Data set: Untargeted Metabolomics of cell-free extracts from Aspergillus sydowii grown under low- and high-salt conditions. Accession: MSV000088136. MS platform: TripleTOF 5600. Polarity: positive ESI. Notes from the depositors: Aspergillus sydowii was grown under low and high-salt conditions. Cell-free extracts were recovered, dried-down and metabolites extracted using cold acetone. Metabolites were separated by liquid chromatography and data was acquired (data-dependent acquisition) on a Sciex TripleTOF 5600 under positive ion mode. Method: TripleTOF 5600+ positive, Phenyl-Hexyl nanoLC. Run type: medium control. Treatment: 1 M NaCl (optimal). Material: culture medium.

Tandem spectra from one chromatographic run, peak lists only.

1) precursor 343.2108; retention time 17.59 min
255.160 / 100 | 195.138 / 96 | 240.233 / 89 | 325.247 / 11 | 253.199 / 10 | 193.158 / 5
237.153 / 3 | 271.216 / 3 | 237.144 / 2 | 307.247 / 2 | 151.146 / 2 | 159.121 / 2
295.230 / 1 | 149.136 / 1 | 256.211 / 1 | 199.104 / 1 | 256.069 / 1 | 219.143 / 1

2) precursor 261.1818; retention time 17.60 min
261.182 / 100 | 198.148 / 13 | 244.158 / 11 | 220.161 / 5 | 243.217 / 5 | 243.090 / 5
207.172 / 4 | 243.153 / 4 | 225.180 / 2 | 86.097 / 2 | 218.142 / 2 | 132.102 / 2
189.158 / 2 | 173.013 / 2 | 123.116 / 2 | 165.171 / 2 | 233.173 / 2 | 197.195 / 2

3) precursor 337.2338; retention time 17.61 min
337.237 / 100 | 319.233 / 15 | 273.221 / 11 | 209.128 / 7 | 279.144 / 6 | 301.207 / 6
301.152 / 5 | 255.164 / 5 | 301.229 / 5 | 283.204 / 5 | 255.205 / 4 | 291.231 / 4
215.180 / 4 | 203.173 / 4 | 195.132 / 4 | 319.262 / 3 | 249.126 / 3 | 202.104 / 3

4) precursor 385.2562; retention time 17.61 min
267.067 / 100 | 275.200 / 84 | 349.238 / 75 | 367.163 / 63 | 281.047 / 55 | 385.259 / 43
367.249 / 38 | 349.155 / 35 | 293.100 / 27 | 367.183 / 27 | 293.126 / 25 | 367.142 / 23
257.192 / 23 | 331.211 / 22 | 239.072 / 21 | 311.112 / 19 | 349.204 / 19 | 367.205 / 19

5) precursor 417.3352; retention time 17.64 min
381.317 / 100 | 417.329 / 95 | 363.300 / 25 | 399.330 / 21 | 271.208 / 14 | 281.230 / 12
399.312 / 10 | 399.345 / 10 | 253.189 / 9 | 363.325 / 9 | 241.190 / 9 | 353.314 / 8
295.243 / 6 | 227.183 / 6 | 371.211 / 5 | 225.170 / 5 | 145.100 / 4 | 399.222 / 4

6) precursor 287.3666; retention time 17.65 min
241.094 / 100 | 244.274 / 55 | 111.120 / 31 | 156.101 / 28 | 173.096 / 22 | 244.256 / 20
269.270 / 18 | 241.110 / 17 | 120.083 / 16 | 173.133 / 15 | 83.086 / 13 | 139.149 / 13
135.133 / 13 | 269.215 / 12 | 251.189 / 12 | 199.170 / 10 | 156.120 / 9 | 69.073 / 9

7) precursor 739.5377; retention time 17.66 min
355.264 / 100 | 195.138 / 41 | 373.275 / 35 | 277.218 / 15 | 155.109 / 11 | 295.226 / 10
213.147 / 9 | 149.129 / 7 | 295.240 / 6 | 319.252 / 5 | 177.128 / 5 | 331.185 / 4
431.300 / 4 | 409.186 / 3 | 159.119 / 3 | 337.248 / 3 | 431.274 / 2 | 179.147 / 2

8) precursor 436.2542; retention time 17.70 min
355.262 / 100 | 409.181 / 49 | 427.199 / 30 | 400.252 / 16 | 382.231 / 13 | 426.170 / 11
427.174 / 10 | 418.237 / 7 | 410.182 / 7 | 356.267 / 5 | 427.217 / 4 | 408.178 / 4
356.275 / 4 | 356.290 / 4 | 418.277 / 3 | 409.213 / 3 | 408.199 / 3 | 391.228 / 3

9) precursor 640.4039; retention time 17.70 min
355.263 / 100 | 356.266 / 36 | 373.273 / 26 | 427.190 / 19 | 444.208 / 13 | 426.180 / 12
374.281 / 10 | 445.210 / 10 | 409.187 / 9 | 408.197 / 7 | 337.249 / 7 | 463.210 / 5
445.194 / 4 | 463.226 / 4 | 408.167 / 4 | 444.180 / 4 | 319.245 / 4 | 245.144 / 3

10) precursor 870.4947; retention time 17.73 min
852.484 / 100 | 444.198 / 92 | 426.188 / 80 | 870.502 / 71 | 834.474 / 39 | 408.177 / 38
816.463 / 18 | 462.201 / 18 | 462.225 / 14 | 427.195 / 9 | 461.202 / 9 | 409.177 / 7
355.263 / 6 | 445.197 / 5 | 445.218 / 5 | 853.466 / 4 | 424.172 / 4 | 410.188 / 3

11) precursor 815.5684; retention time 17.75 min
355.265 / 100 | 371.260 / 48 | 373.276 / 42 | 353.251 / 13 | 337.253 / 6 | 335.240 / 4
245.151 / 3 | 227.145 / 2 | 407.246 / 2 | 319.251 / 2 | 317.223 / 2 | 407.186 / 2
409.162 / 2 | 241.200 / 1 | 374.273 / 1 | 372.265 / 1 | 199.154 / 1 | 389.272 / 1

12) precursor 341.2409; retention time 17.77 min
324.218 / 100 | 305.246 / 13 | 116.070 / 10 | 323.271 / 7 | 323.156 / 6 | 305.263 / 6
306.211 / 5 | 199.139 / 4 | 306.229 / 4 | 323.025 / 4 | 305.210 / 4 | 305.177 / 4
295.112 / 4 | 224.118 / 4 | 249.187 / 4 | 323.255 / 4 | 323.236 / 3 | 253.126 / 3

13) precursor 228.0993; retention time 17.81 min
228.102 / 100 | 210.090 / 47 | 214.255 / 12 | 175.150 / 6 | 186.990 / 4 | 210.056 / 3
187.123 / 3 | 128.947 / 2 | 91.055 / 2 | 184.106 / 1 | 150.055 / 1 | 83.085 / 1
193.154 / 1 | 55.061 / 1 | 109.094 / 1

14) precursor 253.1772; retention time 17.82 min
235.137 / 100 | 253.181 / 96 | 235.168 / 95 | 175.142 / 23 | 217.163 / 22 | 215.119 / 16
225.172 / 15 | 119.085 / 15 | 199.145 / 14 | 233.133 / 12 | 197.112 / 12 | 151.148 / 11
207.172 / 11 | 235.037 / 11 | 197.082 / 10 | 133.101 / 9 | 220.178 / 9 | 199.158 / 9

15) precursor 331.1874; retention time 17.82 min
331.185 / 100 | 295.227 / 25 | 277.217 / 21 | 313.236 / 11 | 185.115 / 5 | 113.098 / 4
157.123 / 3 | 313.255 / 3 | 273.130 / 3 | 313.162 / 2 | 167.108 / 2 | 193.121 / 2
171.099 / 2 | 211.135 / 2 | 139.111 / 2 | 259.213 / 2 | 99.080 / 2 | 165.124 / 2

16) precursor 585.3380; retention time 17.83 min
585.340 / 100 | 216.124 / 47 | 371.220 / 33 | 324.218 / 5 | 123.117 / 3 | 202.109 / 3
298.203 / 3 | 159.066 / 2 | 242.140 / 2 | 538.326 / 1 | 331.181 / 1 | 416.225 / 1
176.090 / 1 | 538.344 / 1 | 453.329 / 1 | 331.203 / 1 | 370.058 / 1

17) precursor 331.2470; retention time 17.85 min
295.229 / 100 | 277.218 / 54 | 313.232 / 46 | 313.172 / 18 | 185.118 / 18 | 270.281 / 13
193.122 / 10 | 211.132 / 10 | 165.130 / 9 | 171.097 / 9 | 313.269 / 8 | 241.194 / 8
331.250 / 8 | 273.137 / 7 | 151.109 / 7 | 113.096 / 7 | 157.121 / 6 | 167.107 / 6

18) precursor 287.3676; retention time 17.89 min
251.200 / 100 | 269.269 / 56 | 269.187 / 48 | 233.185 / 44 | 199.169 / 38 | 111.117 / 37
205.194 / 29 | 81.070 / 26 | 163.109 / 23 | 123.121 / 20 | 139.148 / 17 | 211.137 / 17
131.083 / 15 | 269.145 / 15 | 269.161 / 14 | 251.072 / 14 | 155.084 / 11 | 139.156 / 10

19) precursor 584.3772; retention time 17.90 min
584.381 / 100 | 216.124 / 21 | 370.259 / 17 | 169.158 / 14 | 416.235 / 7 | 202.112 / 3
298.201 / 2 | 538.256 / 2 | 111.115 / 1 | 159.064 / 1 | 123.118 / 1 | 151.149 / 1
202.102 / 1 | 296.272 / 1 | 566.345 / 1 | 176.091 / 1 | 296.288 / 1 | 416.258 / 1

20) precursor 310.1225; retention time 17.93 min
263.126 / 100 | 141.016 / 39 | 292.198 / 26 | 274.192 / 16 | 123.117 / 9 | 222.155 / 4
292.231 / 4 | 265.112 / 4 | 222.088 / 4 | 275.205 / 3 | 264.205 / 3 | 256.175 / 3
293.217 / 3

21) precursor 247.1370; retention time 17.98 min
229.124 / 100 | 201.136 / 97 | 245.171 / 14 | 188.014 / 14 | 205.070 / 13 | 135.116 / 11
145.076 / 11 | 188.983 / 11 | 163.112 / 10 | 158.974 / 9 | 211.110 / 9 | 160.956 / 9
181.129 / 8 | 133.067 / 7 | 143.000 / 7 | 229.200 / 5 | 229.160 / 5 | 145.101 / 5

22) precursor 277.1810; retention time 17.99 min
217.142 / 100 | 137.060 / 94 | 236.070 / 91 | 259.206 / 73 | 249.186 / 73 | 219.157 / 42
231.187 / 41 | 117.076 / 37 | 241.155 / 29 | 221.155 / 26 | 231.171 / 24 | 188.984 / 22
203.181 / 21 | 147.118 / 21 | 161.100 / 20 | 181.126 / 20 | 163.112 / 20 | 259.162 / 19

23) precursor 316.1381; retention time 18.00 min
256.263 / 100 | 97.030 / 45 | 184.102 / 37 | 184.094 / 34 | 137.097 / 33 | 153.089 / 27
79.054 / 24 | 119.090 / 23 | 128.034 / 22 | 95.087 / 13 | 87.046 / 13 | 149.086 / 10
109.099 / 9 | 86.059 / 9 | 230.248 / 6 | 148.079 / 5 | 123.118 / 5 | 216.118 / 3

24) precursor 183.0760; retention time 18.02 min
141.957 / 100 | 155.047 / 82 | 127.015 / 34 | 97.970 / 33 | 137.962 / 33 | 137.054 / 28
147.116 / 24 | 98.984 / 19 | 105.034 / 17 | 138.975 / 17 | 109.021 / 17 | 165.125 / 16
165.159 / 16 | 141.935 / 14 | 80.993 / 12 | 109.104 / 11 | 127.037 / 9 | 165.142 / 9

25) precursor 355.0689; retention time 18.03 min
266.999 / 100 | 308.157 / 44 | 319.229 / 29 | 337.229 / 29 | 185.043 / 29 | 314.014 / 25
301.211 / 21 | 239.129 / 20 | 186.047 / 20 | 337.257 / 19 | 227.144 / 17 | 295.247 / 17
309.163 / 16 | 319.137 / 16 | 245.157 / 15 | 313.220 / 15 | 233.143 / 13 | 241.190 / 13

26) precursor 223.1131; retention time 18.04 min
205.104 / 100 | 207.035 / 25 | 177.072 / 21 | 223.114 / 12 | 149.026 / 4 | 139.037 / 3
205.155 / 3 | 209.012 / 2 | 135.065 / 1 | 187.148 / 1

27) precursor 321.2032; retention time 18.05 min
321.204 / 100 | 275.190 / 15 | 275.172 / 14 | 171.138 / 13 | 303.187 / 11 | 303.231 / 11
285.223 / 9 | 193.125 / 5 | 285.196 / 5 | 261.151 / 4 | 303.206 / 4 | 304.201 / 4
202.108 / 4 | 161.130 / 4 | 267.213 / 3 | 245.144 / 3 | 229.194 / 3 | 220.184 / 3

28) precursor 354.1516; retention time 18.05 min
354.150 / 100 | 307.153 / 70 | 185.043 / 33 | 336.227 / 29 | 318.246 / 16 | 301.239 / 9
336.265 / 8 | 336.210 / 5 | 319.217 / 5 | 296.101 / 4 | 308.258 / 3 | 153.098 / 3
240.171 / 3 | 123.114 / 3 | 336.177 / 2 | 319.235 / 2 | 307.119 / 2 | 133.100 / 2

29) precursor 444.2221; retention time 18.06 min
444.219 / 100 | 312.172 / 40 | 312.195 / 10 | 384.217 / 7 | 214.127 / 3 | 180.143 / 3
156.136 / 1 | 81.069 / 1

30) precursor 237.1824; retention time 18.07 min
219.156 / 100 | 217.140 / 52 | 237.183 / 30 | 195.104 / 7 | 219.117 / 6 | 201.155 / 4
219.187 / 3 | 123.003 / 3 | 109.102 / 3 | 215.125 / 3 | 191.174 / 3 | 179.106 / 3
177.076 / 3 | 125.060 / 2 | 177.125 / 2 | 219.098 / 2 | 91.055 / 2 | 123.083 / 2
